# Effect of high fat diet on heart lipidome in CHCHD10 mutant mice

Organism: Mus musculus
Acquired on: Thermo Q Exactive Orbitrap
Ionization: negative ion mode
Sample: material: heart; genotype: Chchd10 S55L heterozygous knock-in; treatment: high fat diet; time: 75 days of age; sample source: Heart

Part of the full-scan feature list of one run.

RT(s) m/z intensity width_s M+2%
1134 829.535 1.0e6 15 -
1135 766.540 5.2e8 11 13
1135 1534.085 2.1e7 8 53
1135 1235.800 3.3e6 10 32
1135 777.611 1.3e6 11 -
1135 864.613 8.1e5 17 -
1137 880.607 4.8e7 13 18
1138 1560.098 2.2e6 9 50
1139 792.554 2.9e7 11 13
1139 736.530 1.8e6 11 -
1140 1578.147 3.3e6 9 47
1140 915.597 6.0e5 9 -
1141 856.608 6.2e7 11 15
1141 762.571 1.4e6 10 -
1144 818.593 4.7e6 10 15
1144 788.581 3.6e6 9 -
1144 838.597 2.0e6 9 -
1144 924.596 1.3e6 10 20
1145 873.599 6.9e5 9 -
1146 789.614 3.1e6 9 13
1146 868.607 2.2e6 8 17
1147 1233.734 8.6e5 18 -
1148 1510.084 3.2e6 9 47
1148 1555.151 1.6e6 7 24
1148 1528.128 1.3e6 13 47
1148 805.534 8.1e5 10 -
1149 810.527 5.8e6 13 13
1149 1508.066 6.7e5 8 -
1150 742.540 3.6e8 11 12
1150 1486.086 1.3e7 8 45
1150 1280.052 1.4e6 9 45
1152 800.559 1.5e6 10 -
1152 536.504 9.0e5 9 -
1153 582.510 2.6e7 9 8
1153 1518.090 9.1e6 8 55
1153 599.501 6.2e6 11 8
1153 804.554 1.8e6 9 -
1153 1494.090 1.8e6 8 53
1153 572.482 1.1e6 13 37
1153 780.554 1.1e6 15 -
1153 650.499 8.6e5 11 -
1153 1542.084 7.6e5 11 -
1154 774.544 1.6e8 10 15
1154 750.544 3.1e7 11 -
1154 764.582 3.1e6 11 -
1154 1312.056 6.2e5 8 37
1155 1550.095 2.5e6 8 46
1155 842.532 2.3e6 13 21
1155 1526.096 1.1e6 9 -
1155 815.630 9.9e5 9 -
1156 790.597 5.3e6 11 13
1160 840.613 2.1e6 9 16
1161 844.608 5.9e6 9 14
1161 625.516 3.7e6 9 8
1161 598.498 8.0e5 9 -
1162 882.623 2.9e7 10 17
1162 608.526 8.3e6 10 10
1162 950.610 8.5e5 8 -
1162 1568.104 7.8e5 10 -
1162 906.624 6.9e5 9 -
1163 818.570 1.7e6 10 16
1163 1536.100 9.8e5 12 47
1165 792.555 2.3e8 10 14
1165 855.551 7.8e5 10 -
1165 865.581 6.6e5 16 -
1167 1586.116 5.0e6 8 57
1167 860.543 4.7e6 12 16
1167 762.544 9.5e5 10 -
1167 1570.116 7.5e5 12 43
1168 1562.115 1.6e6 8 39
1168 754.564 7.2e5 15 -
1169 1249.816 1.4e6 10 32
1170 768.555 2.7e7 10 12
1170 836.544 8.2e5 9 -
1173 1544.106 1.5e6 7 48
1173 674.513 1.3e6 8 14
1173 730.540 1.1e6 10 15
1173 1207.717 7.4e5 9 -
1173 864.611 6.1e5 9 -
1175 1185.735 3.3e7 8 31
1175 780.555 3.0e6 9 14
1175 816.612 6.1e5 9 11
1176 750.545 1.2e8 9 13
1176 700.529 1.4e7 9 11
1176 818.533 2.4e6 8 14
1176 1502.096 2.1e6 6 51
1176 1512.137 1.0e6 6 40
1176 962.679 8.0e5 8 -
1176 1528.111 7.9e5 8 -
1177 806.592 3.1e7 9 13
1177 776.560 2.7e7 11 -
1177 1212.754 1.2e6 24 -
1177 874.578 6.7e5 10 -
1179 1538.153 3.2e6 9 55
1180 1564.167 1.1e6 9 41
1180 1594.198 9.4e5 8 71
1181 832.608 2.6e8 11 15
1181 900.596 4.1e6 13 18
1181 849.597 2.5e6 16 18
1181 772.585 2.4e6 9 15
1181 822.580 2.2e6 11 43
1181 208.154 6.5e5 10 -
1185 803.629 3.9e7 10 13
1185 1591.238 1.7e6 8 43
1185 584.527 8.7e5 10 11
1185 743.604 7.5e5 10 -
1185 908.640 6.1e5 18 -
1186 871.615 9.0e5 13 12
1186 842.591 8.3e5 16 -
1188 855.660 1.3e7 12 17
1188 756.556 2.7e6 10 15
1188 1582.178 1.0e6 8 52
1189 794.571 5.4e7 9 14
1189 858.623 4.0e7 13 15
1189 753.564 3.1e6 9 7
1189 818.571 1.9e6 9 22
1189 1211.751 1.7e6 23 -
1189 816.577 8.4e5 15 -
1191 862.558 1.4e6 12 17
1191 764.560 9.5e5 12 -
1191 788.563 8.6e5 8 -
1192 726.545 2.4e7 10 11
1192 829.645 1.0e7 12 14
1192 779.580 3.3e6 10 6
1192 769.559 2.6e6 10 -
1193 596.526 1.6e6 9 -
1195 581.527 2.6e7 9 8
1195 649.514 1.8e6 10 9
1195 926.611 1.2e6 14 -
1196 598.517 1.1e7 10 7
1196 571.498 2.2e6 9 31
1196 875.614 7.1e5 15 17
1196 1279.826 6.0e5 9 32
1198 1263.832 1.7e6 10 32
1198 802.577 1.3e6 9 -
1202 776.561 4.0e7 9 -
1202 844.548 2.3e6 8 16
1202 806.571 1.0e6 8 -
1203 729.565 9.1e5 9 -
1205 718.540 3.0e6 9 10
1206 1522.122 1.0e6 7 49
1207 744.556 7.7e7 9 12
1207 820.585 8.7e5 12 -
1208 1490.117 1.4e6 7 48
1209 1187.752 9.5e6 21 27
1209 812.543 3.9e6 12 13
1209 829.534 8.2e5 12 11
1209 807.550 7.1e5 10 17
1210 875.687 1.6e6 9 15
1212 764.561 7.2e5 10 -
1214 805.645 1.2e6 11 13
1215 770.572 7.5e6 14 13
1215 1213.767 2.8e6 20 -
1215 846.624 2.5e6 11 15
1215 884.640 1.0e6 12 -
1215 1215.774 8.1e5 20 -
1216 800.627 1.4e6 9 14
1216 849.671 6.9e5 11 14
1216 857.676 6.3e5 12 13
1216 790.600 6.0e5 11 21
1219 885.637 8.2e5 13 13
1220 817.646 7.7e6 9 14
1220 828.593 1.0e6 9 -
1220 1209.734 7.8e5 20 -
1224 778.576 3.3e7 11 -
1224 802.576 1.4e7 9 -
1224 1214.771 2.1e6 20 -
1224 870.564 8.6e5 11 -
1226 843.661 4.2e6 12 17
1226 846.564 2.3e6 12 -
1226 792.613 1.9e6 11 12
1227 863.554 6.9e5 13 -
1230 610.542 3.6e7 9 9
1230 678.530 1.1e6 10 8
1230 564.535 9.5e5 9 8
1231 627.532 2.5e7 10 9
1231 600.514 8.8e6 9 32
1233 820.587 9.0e5 9 -
1236 780.591 7.3e6 9 13
1236 848.580 7.7e5 8 -
1237 636.558 1.2e7 10 10
1237 653.548 1.0e7 8 11
1237 626.529 3.3e6 8 -
1237 796.587 9.1e5 9 16
1240 990.711 8.2e5 9 20
1242 702.545 2.5e6 10 37
1242 804.592 2.5e6 16 -
1242 688.589 9.2e5 12 10
1242 1383.874 6.0e5 9 37
1243 778.576 1.2e7 10 -
1243 874.666 2.6e6 12 15
1243 847.646 1.0e6 10 -
1244 857.676 5.3e7 10 16
1244 728.561 9.4e6 10 -
1244 860.639 4.5e6 13 17
1244 834.624 4.5e6 10 15
1244 925.664 3.4e6 10 17
1245 1189.768 2.3e6 25 26
1245 797.649 1.0e6 12 18
1249 846.668 6.8e5 8 -
1250 831.661 6.4e7 10 14
1250 899.648 3.8e6 13 17
1250 848.650 3.2e6 13 16
1250 771.634 1.1e6 10 14
1250 844.608 7.0e5 12 23
1251 821.633 1.4e6 12 36
1252 730.573 1.4e6 19 10
1252 916.638 6.2e5 14 -
1254 781.595 1.5e6 11 -
1254 1215.783 9.1e5 15 27
1256 754.577 2.8e6 11 -
1256 612.558 9.7e5 9 11
1257 629.549 7.1e5 8 7
1263 641.548 1.9e6 9 9
1263 614.529 6.3e5 9 31
1264 624.558 2.5e6 9 -
1264 804.593 1.7e6 9 -
1265 772.587 2.8e6 11 13
1265 756.592 6.9e5 11 13
1267 746.572 2.6e6 9 11
1268 609.558 1.7e7 8 9
1268 626.548 1.3e7 9 9
1268 599.530 2.8e6 9 31
1268 859.691 2.3e6 12 15
1268 677.546 1.1e6 9 10
1270 650.574 1.4e6 11 10
1270 854.674 1.2e6 9 16
1270 667.564 1.0e6 12 10
1274 833.677 1.9e6 9 14
1276 828.659 3.0e6 9 17
1277 818.630 6.7e5 11 37
1278 845.678 1.3e7 11 15
1278 913.665 1.7e6 11 16
1278 862.667 1.6e6 11 15
1280 835.649 6.9e5 11 43
1282 806.609 1.6e6 10 -
1290 808.624 6.3e5 9 13
1293 638.574 3.2e7 8 11
1293 655.564 1.8e7 9 10
1293 628.545 6.6e6 9 32
1293 592.566 7.2e5 8 10
1294 690.605 1.4e7 9 11
1294 707.595 8.1e6 9 12
1294 680.576 3.0e6 9 -
1294 706.561 7.6e5 9 11
1294 1191.783 5.9e5 15 36
1295 756.592 1.6e6 9 30
1295 1033.749 7.2e5 9 20
1298 664.589 1.4e7 9 11
1298 681.579 8.2e6 11 10
1298 654.561 2.6e6 12 -
1298 730.576 1.2e6 9 56
1300 842.674 1.1e6 9 16
1301 995.667 6.5e5 12 19
1302 859.692 3.5e7 11 16
1302 799.665 6.3e5 11 14
1303 876.682 3.6e6 12 16
1303 927.680 3.3e6 12 18
1303 849.664 1.3e6 12 42
1303 944.669 8.3e5 13 17
1303 758.608 7.2e5 9 13
1309 727.622 8.2e5 8 12
1309 710.632 8.2e5 8 13
1316 652.590 4.5e6 8 9
1316 669.580 3.5e6 8 10
1316 642.561 1.0e6 7 31
1319 695.595 3.7e6 11 11
1319 668.577 1.1e6 11 -
1320 678.605 5.2e6 10 12
1320 856.690 1.8e6 8 17
1320 873.680 7.0e5 8 18
1321 637.590 3.8e6 8 9
1321 654.580 2.8e6 11 8
1321 627.561 6.2e5 11 31
1326 1009.750 9.8e5 11 25
1328 1035.765 8.6e5 14 25
1331 692.620 2.7e7 11 12
1331 709.610 2.0e7 8 13
1331 682.592 7.5e6 8 -
1331 646.612 6.0e5 9 11
1334 683.595 1.6e7 9 10
1334 656.576 5.5e6 9 33
1334 620.596 6.6e5 8 14
1335 666.605 3.1e7 8 11
1345 1445.951 3.5e6 12 -
1347 1495.965 1.4e7 9 48
1347 1517.947 1.4e6 8 59
1347 1037.780 1.1e6 9 28
1349 1151.812 7.6e5 8 31
1351 680.620 1.2e7 8 12
1351 697.610 4.4e6 7 11
1351 670.592 1.2e6 6 35
1351 1521.978 1.1e6 8 -
1352 1493.946 5.9e5 5 -
1353 1471.962 8.1e6 8 -
1353 1421.950 3.4e6 9 41
1353 1395.933 8.6e5 8 -
1356 1447.964 1.7e8 12 -
1356 1469.945 2.1e6 15 -
1356 723.479 1.9e6 8 -
1360 1448.112 6.3e5 13 59
1362 1473.978 1.9e7 12 -
1362 1498.981 5.4e6 10 50
1363 1523.993 1.3e6 9 53
1363 831.458 6.8e5 10 -
1365 694.635 1.9e7 8 12
1365 711.626 2.3e6 8 12
1365 693.998 6.7e5 315 -
1367 1397.949 6.6e5 9 -
1369 1449.979 8.3e7 12 40
1369 1423.965 2.9e6 12 -
1373 1475.993 2.5e7 12 -
1374 697.655 9.1e5 7 5
1376 692.997 1.3e6 356 -
1377 1502.006 2.7e6 13 -
1377 1463.995 8.9e5 9 -
1379 692.001 6.3e5 318 -
1382 1452.998 2.4e7 12 -
1382 1425.981 3.7e6 12 -
1382 1399.964 6.1e5 13 -
1383 1478.005 1.3e7 22 41
1386 1504.023 1.9e6 12 40
1387 1466.009 7.1e5 7 44
1393 1455.010 5.6e6 22 -
1393 1427.997 4.5e6 12 -
1393 1481.025 2.3e6 24 -
1393 1401.981 1.4e6 11 -
1402 1403.997 2.4e6 10 38
1403 1430.009 2.0e6 22 33
1407 1457.031 1.5e6 16 -
1419 325.185 9.0e5 194 5
1419 311.169 8.7e5 279 5
1419 339.200 6.4e5 196 -
1645 588.899 1.3e6 7 4
1645 656.887 8.4e5 7 4
1645 724.875 6.5e5 7 4
1646 520.911 1.2e6 7 4
1646 452.924 9.4e5 9 3
1646 316.948 9.0e5 9 2
1646 384.936 7.1e5 9 3
1646 248.961 6.8e5 10 -
